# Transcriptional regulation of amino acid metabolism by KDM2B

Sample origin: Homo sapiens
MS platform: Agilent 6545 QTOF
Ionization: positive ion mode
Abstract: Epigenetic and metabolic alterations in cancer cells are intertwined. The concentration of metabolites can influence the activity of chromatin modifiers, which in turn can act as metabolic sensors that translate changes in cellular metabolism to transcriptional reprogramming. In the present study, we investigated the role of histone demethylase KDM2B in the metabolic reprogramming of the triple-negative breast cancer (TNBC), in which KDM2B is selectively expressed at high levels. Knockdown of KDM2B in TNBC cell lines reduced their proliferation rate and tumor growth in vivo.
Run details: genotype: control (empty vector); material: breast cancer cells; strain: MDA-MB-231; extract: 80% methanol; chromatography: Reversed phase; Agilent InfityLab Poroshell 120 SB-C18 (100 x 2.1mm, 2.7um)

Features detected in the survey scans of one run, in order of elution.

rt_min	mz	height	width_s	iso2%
1.26	480.8425	1.0e6	4	-
1.26	112.9998	7.3e5	5	-
1.26	331.1105	5.8e5	7	-
1.26	400.0498	4.6e5	6	-
1.26	166.0527	4.5e5	5	-
1.26	97.0286	3.6e5	5	-
1.26	297.1307	2.7e5	3	-
1.26	404.0249	2.7e5	6	-
1.26	160.9198	2.4e5	8	-
1.26	706.0653	1.8e5	8	-
1.27	245.1351	1.4e6	3	-
1.27	282.1177	1.0e6	5	-
1.27	750.0272	3.9e5	7	-
1.27	179.0633	3.3e5	4	-
1.27	315.3068	2.7e5	24	-
1.27	773.0135	2.0e5	5	-
1.27	89.0713	1.7e5	8	-
1.28	229.1292	8.8e5	3	-
1.28	208.9814	6.7e5	3	-
1.28	173.1644	5.0e5	4	-
1.28	181.0326	3.8e5	5	-
1.28	266.1226	3.3e5	4	-
1.29	115.0366	1.4e6	3	-
1.29	793.9913	5.4e5	7	-
1.29	315.1421	4.2e5	3	-
1.29	389.1786	3.8e5	3	-
1.29	230.9343	3.5e5	5	-
1.29	285.0687	3.0e5	8	-
1.29	609.0909	2.8e5	11	-
1.29	122.0267	2.8e5	3	-
1.29	244.8957	2.4e5	8	-
1.29	452.0537	2.2e5	5	-
1.29	728.0456	2.1e5	9	-
1.29	233.0625	2.0e5	7	-
1.29	474.0354	2.0e5	5	-
1.31	127.0388	1.4e6	25	-
1.31	196.8646	8.1e5	5	-
1.31	354.0766	4.4e5	6	-
1.31	235.0919	4.4e5	4	-
1.31	212.9528	4.1e5	7	-
